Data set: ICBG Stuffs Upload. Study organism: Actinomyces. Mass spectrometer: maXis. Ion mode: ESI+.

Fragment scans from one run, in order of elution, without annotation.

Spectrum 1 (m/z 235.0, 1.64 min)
# m/z|интенсивность (%)
235.0|100
198.9|91
180.9|56
216.9|50
182.9|43
230.9|43
168.9|40
211.5|39
143.9|38
200.9|37
155.5|36
205.9|36
171.6|35
84.7|34

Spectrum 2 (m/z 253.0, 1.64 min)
# m/z|интенсивность (%)
198.9|100
234.9|94
180.9|47
216.9|27
236.9|25
156.4|24
167.7|23
95.8|22
199.0|22
229.9|21
167.5|21
183.0|21
205.1|21
212.9|21

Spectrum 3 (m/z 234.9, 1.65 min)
# m/z|интенсивность (%)
234.9|100
216.9|95
198.9|74
208.9|73
168.9|53
75.0|37
220.0|34
161.0|32
167.0|30
133.0|29
82.7|28
150.9|28
123.0|27
180.9|27

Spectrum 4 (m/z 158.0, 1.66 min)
# m/z|интенсивность (%)
143.0|100
134.0|82
116.5|48
144.0|37
125.0|36
134.9|34
88.8|31
93.4|30
102.6|29
107.0|27
89.0|26
125.5|26
98.0|24
139.4|24

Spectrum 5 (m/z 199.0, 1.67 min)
# m/z|интенсивность (%)
157.0|100
175.0|90
158.0|44
176.0|41
159.0|31
123.4|31
139.0|29
53.2|27
157.6|26
121.0|25
115.4|24
189.0|24
177.0|22
58.4|22

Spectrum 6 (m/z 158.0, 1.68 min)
# m/z|интенсивность (%)
134.0|100
143.0|96
98.0|77
125.0|59
89.0|43
143.5|40
116.0|37
134.9|37
153.0|36
135.0|34
107.0|33
48.6|32
107.5|29
140.9|29

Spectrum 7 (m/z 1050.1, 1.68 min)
# m/z|интенсивность (%)
129.1|100
1007.0|22
834.1|17
342.9|16
108.6|16
45.6|15
944.2|15
63.5|13
1006.0|12
80.7|11
900.0|11
922.0|11
864.0|11
830.1|10

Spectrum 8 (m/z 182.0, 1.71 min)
# m/z|интенсивность (%)
134.0|100
98.0|66
125.0|43
134.9|42
116.9|36
157.0|35
143.0|27
153.0|27
98.5|25
143.5|24
105.0|24
116.9|21
146.4|21
160.9|21

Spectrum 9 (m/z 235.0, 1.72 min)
# m/z|интенсивность (%)
235.0|100
198.9|54
216.9|52
175.0|33
222.3|31
180.0|31
168.9|28
160.0|27
171.0|27
176.9|26
165.9|25
106.0|24
180.2|24
222.9|24

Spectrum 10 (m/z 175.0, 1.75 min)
# m/z|интенсивность (%)
134.9|100
175.0|72
157.0|69
120.9|64
134.0|54
141.0|48
143.0|44
157.0|38
159.0|37
107.0|36
144.6|35
126.5|34
77.7|32
144.5|32

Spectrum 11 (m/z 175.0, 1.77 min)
# m/z|интенсивность (%)
139.0|100
175.0|47
157.0|43
134.9|35
141.0|34
98.2|30
103.5|30
122.9|30
107.0|30
99.4|26
116.9|26
153.0|25
69.2|24
121.0|24

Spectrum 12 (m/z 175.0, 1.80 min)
# m/z|интенсивность (%)
157.0|100
175.0|47
139.0|40
165.0|33
125.0|31
104.4|30
115.3|30
135.0|29
118.1|29
93.3|28
134.0|28
134.9|27
153.0|26
64.6|26

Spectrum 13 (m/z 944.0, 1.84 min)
# m/z|интенсивность (%)
944.0|100
710.2|34
499.0|33
461.0|32
299.8|28
819.7|28
678.0|27
135.1|26
507.5|26
668.7|25
873.4|24
566.0|22
790.0|21
624.8|20

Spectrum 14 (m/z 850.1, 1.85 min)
# m/z|интенсивность (%)
808.0|100
78.5|42
636.5|33
808.2|28
212.0|26
152.2|25
162.9|25
431.8|25
411.9|24
809.0|23
176.0|23
431.9|23
472.9|23
544.0|23

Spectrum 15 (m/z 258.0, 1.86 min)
# m/z|интенсивность (%)
235.9|100
234.9|97
252.9|81
218.9|59
208.9|55
230.9|54
129.0|51
186.9|50
110.0|49
200.9|48
198.9|47
255.0|47
118.9|46
238.4|46

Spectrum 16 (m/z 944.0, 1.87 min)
# m/z|интенсивность (%)
944.0|100
866.7|17
499.0|16
507.5|15
692.8|15
732.9|14
369.0|14
151.0|13
786.2|13
460.5|12
498.5|12
725.2|11
151.0|10
152.4|10

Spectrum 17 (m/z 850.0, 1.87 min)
# m/z|интенсивность (%)
808.0|100
360.0|34
451.9|31
809.0|29
400.0|28
592.7|28
686.7|27
290.0|23
568.9|23
694.0|23
269.9|22
176.0|21
665.6|21
656.0|19

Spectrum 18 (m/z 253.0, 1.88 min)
# m/z|интенсивность (%)
235.0|100
198.9|54
253.0|47
216.9|32
236.9|29
156.0|23
200.9|23
180.9|20
218.9|20
118.9|20
211.6|20
223.0|20
139.0|19
178.3|19

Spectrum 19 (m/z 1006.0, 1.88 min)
# m/z|интенсивность (%)
1006.0|100
944.0|95
236.3|80
676.2|62
107.6|57
807.6|54
947.5|43
538.3|42
793.2|40
943.2|39
802.8|38
395.9|37
945.0|34
790.0|33

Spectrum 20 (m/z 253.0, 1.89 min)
# m/z|интенсивность (%)
234.9|100
216.9|76
198.9|66
253.0|30
248.9|22
200.9|17
208.9|16
180.9|14
81.7|13
172.9|13
178.9|13
235.9|12
199.9|12
177.0|12

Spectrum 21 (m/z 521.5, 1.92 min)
# m/z|интенсивность (%)
339.5|100
379.3|56
317.9|54
348.5|50
351.9|50
95.0|48
151.0|48
389.8|47
102.6|46
387.3|46
287.9|45
341.4|45
205.9|44
313.8|44

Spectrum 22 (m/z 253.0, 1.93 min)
# m/z|интенсивность (%)
235.0|100
198.9|84
216.9|44
235.9|42
199.9|26
218.9|26
180.9|25
252.9|24
236.9|21
188.9|19
139.0|17
212.9|17
218.8|17
199.4|17

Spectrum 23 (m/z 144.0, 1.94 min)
# m/z|интенсивность (%)
134.0|100
98.0|47
125.0|47
134.9|44
88.9|43
125.5|39
116.9|33
107.0|32
139.0|20
125.5|15
123.6|15
123.3|14
98.0|12
103.0|11

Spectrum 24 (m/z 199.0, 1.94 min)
# m/z|интенсивность (%)
175.0|100
139.0|98
157.0|57
121.0|50
134.9|38
139.9|35
75.0|30
164.5|27
160.8|26
160.0|26
176.0|26
193.0|25
168.7|24
152.9|24

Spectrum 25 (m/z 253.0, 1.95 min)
# m/z|интенсивность (%)
198.9|100
234.9|83
216.9|82
180.9|34
253.0|31
203.9|28
238.9|21
196.0|21
185.4|20
208.9|19
230.9|19
235.9|18
71.5|18
130.1|18

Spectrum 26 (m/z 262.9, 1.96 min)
# m/z|интенсивность (%)
235.0|100
236.9|49
216.9|39
250.4|37
212.9|30
232.9|28
239.9|27
149.5|26
231.1|24
236.0|23
215.0|23
183.0|22
198.9|22
202.5|22

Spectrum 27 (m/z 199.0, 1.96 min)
# m/z|интенсивность (%)
157.0|100
175.0|72
177.0|53
139.0|50
138.9|42
141.0|42
159.0|37
117.0|34
123.0|29
152.9|29
121.0|29
122.0|24
91.0|21
80.0|19

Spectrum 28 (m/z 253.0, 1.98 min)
# m/z|интенсивность (%)
234.9|100
216.9|92
198.9|79
253.0|47
180.9|34
208.9|28
177.9|25
118.9|25
161.0|25
81.2|23
236.0|23
212.9|22
177.9|21
236.9|20

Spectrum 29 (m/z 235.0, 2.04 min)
# m/z|интенсивность (%)
235.0|100
177.9|41
212.0|41
180.9|39
139.0|37
155.0|37
216.9|37
186.9|36
157.0|35
151.0|31
198.9|30
217.0|30
171.0|29
123.0|29

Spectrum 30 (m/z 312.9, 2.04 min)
# m/z|интенсивность (%)
276.9|100
294.9|52
258.9|30
246.4|30
295.9|30
183.9|28
300.5|28
312.9|27
301.4|25
103.1|24
209.0|21
252.4|21
202.0|21
281.2|21

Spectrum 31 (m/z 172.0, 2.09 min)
# m/z|интенсивность (%)
134.9|100
152.9|54
155.0|49
116.9|47
89.0|42
116.0|40
125.0|40
107.0|40
134.0|39
135.0|38
138.9|36
157.0|35
153.0|35
165.5|33

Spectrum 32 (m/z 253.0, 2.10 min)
# m/z|интенсивность (%)
234.9|100
198.9|81
216.9|68
237.0|32
252.9|25
67.4|23
235.9|22
185.9|21
200.9|20
234.9|19
154.7|19
181.4|19
132.9|18
236.9|18

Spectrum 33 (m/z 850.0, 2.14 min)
# m/z|интенсивность (%)
808.0|100
809.0|46
338.0|33
544.0|32
299.9|29
212.9|28
340.9|27
339.9|26
677.0|23
714.3|23
462.0|23
451.9|22
690.7|22
563.9|21

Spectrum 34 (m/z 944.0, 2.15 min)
# m/z|интенсивность (%)
944.0|100
731.5|27
484.5|22
329.5|19
796.7|18
451.5|17
503.9|16
443.0|15
903.1|15
944.1|15
379.5|14
826.6|14
746.1|13
498.5|13

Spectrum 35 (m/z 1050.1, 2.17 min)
# m/z|интенсивность (%)
129.1|100
126.1|32
543.9|25
789.6|22
966.8|21
904.0|20
944.0|19
722.7|17
240.2|16
716.0|15
916.6|15
1006.0|15
944.1|14
1005.9|14

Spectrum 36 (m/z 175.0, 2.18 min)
# m/z|интенсивность (%)
175.0|100
139.0|66
157.0|61
134.0|42
141.0|38
89.0|36
134.9|35
159.0|31
116.9|30
127.9|26
143.0|26
133.3|24
134.5|22
153.0|22

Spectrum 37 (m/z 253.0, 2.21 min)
# m/z|интенсивность (%)
216.9|100
235.0|97
198.9|54
164.0|24
236.9|22
115.6|22
199.9|22
253.0|21
222.9|20
139.0|19
238.9|18
242.9|18
200.9|17
185.0|17

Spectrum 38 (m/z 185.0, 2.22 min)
# m/z|интенсивность (%)
134.0|100
98.0|50
143.5|47
164.0|45
143.0|41
125.0|36
134.5|29
87.7|29
89.0|29
135.0|28
105.0|27
116.0|26
107.0|26
126.0|26

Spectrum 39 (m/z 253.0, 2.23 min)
# m/z|интенсивность (%)
235.0|100
198.9|46
216.9|36
236.9|28
253.0|26
174.4|19
212.9|14
93.9|13
157.0|13
117.9|13
131.1|13
199.0|13
56.9|12
67.0|12

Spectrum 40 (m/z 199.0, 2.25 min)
# m/z|интенсивность (%)
157.0|100
176.0|57
175.0|53
139.0|53
177.0|45
121.0|44
159.0|32
156.8|28
123.0|27
193.0|27
140.9|27
141.0|24
142.1|24
116.9|24

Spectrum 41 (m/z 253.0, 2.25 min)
# m/z|интенсивность (%)
234.9|100
216.9|60
198.9|59
253.0|50
235.9|37
218.9|31
180.9|31
138.0|29
217.9|28
248.9|27
240.9|24
123.7|23
200.9|23
59.2|22

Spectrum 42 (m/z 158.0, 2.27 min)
# m/z|интенсивность (%)
134.0|100
116.9|99
143.0|71
98.0|66
134.9|56
116.0|53
135.0|40
143.5|36
144.0|35
106.1|34
107.5|34
138.9|31
107.0|30
90.5|29

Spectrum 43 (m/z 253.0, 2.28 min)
# m/z|интенсивность (%)
234.9|100
198.9|66
216.9|49
167.9|44
208.9|37
199.9|36
178.9|35
180.9|32
235.9|32
217.9|28
253.0|28
236.9|26
162.0|25
127.8|22

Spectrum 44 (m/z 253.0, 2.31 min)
# m/z|интенсивность (%)
234.9|100
198.9|54
216.9|32
236.9|23
236.0|19
236.9|19
218.9|15
154.4|14
120.6|13
160.0|13
183.9|13
248.9|12
238.9|12
253.0|12

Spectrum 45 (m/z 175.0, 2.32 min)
# m/z|интенсивность (%)
139.0|100
175.0|89
157.0|56
123.0|53
134.0|52
120.9|46
127.9|42
118.9|31
143.5|29
70.3|29
95.1|28
117.5|28
135.0|28
116.0|27

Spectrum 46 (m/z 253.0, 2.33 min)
# m/z|интенсивность (%)
235.0|100
216.9|87
198.9|69
253.0|45
235.9|35
176.5|31
180.9|29
200.9|28
132.0|27
182.9|26
185.9|24
235.0|24
209.5|23
162.9|23

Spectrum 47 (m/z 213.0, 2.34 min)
# m/z|интенсивность (%)
134.0|100
116.0|38
143.0|36
191.9|36
164.0|35
175.0|35
126.0|33
118.9|33
125.5|31
162.0|31
176.9|30
62.1|30
135.0|29
108.1|28

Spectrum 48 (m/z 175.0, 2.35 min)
# m/z|интенсивность (%)
157.0|100
175.0|87
138.9|38
89.0|34
134.9|32
122.9|23
120.9|22
128.4|22
138.9|21
116.0|19
159.0|19
143.0|19
101.0|18
52.3|18

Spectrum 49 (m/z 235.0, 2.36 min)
# m/z|интенсивность (%)
234.9|100
217.0|59
168.9|57
200.9|54
132.9|49
181.1|48
199.9|47
104.2|46
123.6|43
178.9|42
135.0|40
198.9|40
55.0|39
95.1|39

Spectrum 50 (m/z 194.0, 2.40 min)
# m/z|интенсивность (%)
134.0|100
125.0|49
155.0|47
111.9|46
134.9|44
116.9|41
147.5|41
154.0|41
157.0|41
156.9|38
175.0|36
139.0|34
186.9|34
189.0|32

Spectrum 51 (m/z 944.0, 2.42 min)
# m/z|интенсивность (%)
944.0|100
773.9|29
451.5|29
605.9|27
821.1|26
395.5|25
424.5|24
850.6|23
508.0|22
657.9|21
772.8|21
385.4|21
507.5|20
442.5|19

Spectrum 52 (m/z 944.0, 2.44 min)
# m/z|интенсивность (%)
944.0|100
349.5|37
373.4|32
395.5|32
490.5|32
709.6|32
659.0|29
102.0|28
944.1|28
442.5|24
896.5|24
944.3|23
678.0|20
526.2|20

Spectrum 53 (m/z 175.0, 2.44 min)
# m/z|интенсивность (%)
139.0|100
175.0|51
120.9|51
157.0|46
134.9|45
116.9|36
116.0|26
121.0|26
68.5|25
107.0|24
173.0|24
158.0|22
91.0|21
63.7|21

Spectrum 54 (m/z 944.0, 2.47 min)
# m/z|интенсивность (%)
944.0|100
224.4|56
387.4|42
653.7|36
451.5|35
401.5|34
903.1|33
498.5|32
569.9|29
660.2|28
813.6|28
738.7|28
797.7|26
678.0|24

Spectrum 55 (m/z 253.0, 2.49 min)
# m/z|интенсивность (%)
234.9|100
216.9|69
198.9|46
200.9|41
208.9|29
180.9|27
237.0|21
115.0|20
229.6|20
77.5|20
156.0|20
147.0|18
198.5|18
195.9|18

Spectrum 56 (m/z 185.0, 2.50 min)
# m/z|интенсивность (%)
134.0|100
107.0|61
116.0|60
125.0|54
143.0|54
143.5|51
125.5|47
108.4|36
99.5|35
106.7|34
131.0|33
135.5|33
143.0|33
159.0|32

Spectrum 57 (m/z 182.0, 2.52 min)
# m/z|интенсивность (%)
125.0|100
134.0|78
143.0|69
98.0|35
134.9|34
107.0|27
139.4|26
143.5|26
145.5|24
134.0|24
134.5|23
125.5|21
101.9|21
116.0|20

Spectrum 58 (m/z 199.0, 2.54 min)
# m/z|интенсивность (%)
175.0|100
157.0|66
123.0|65
177.0|56
159.0|50
139.0|45
151.0|35
124.9|33
143.0|33
158.0|30
107.0|29
176.0|29
76.6|28
166.9|27

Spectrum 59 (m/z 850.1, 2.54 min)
# m/z|интенсивность (%)
808.0|100
432.0|38
809.0|36
174.5|34
245.9|29
808.1|25
328.9|23
442.0|23
639.8|23
472.9|22
681.7|22
808.3|22
676.0|22
705.7|22

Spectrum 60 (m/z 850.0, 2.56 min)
# m/z|интенсивность (%)
808.0|100
809.0|80
545.0|58
184.0|43
684.4|42
245.9|39
809.1|35
389.0|34
732.6|34
788.0|34
679.0|33
571.7|32
606.7|31
330.0|30
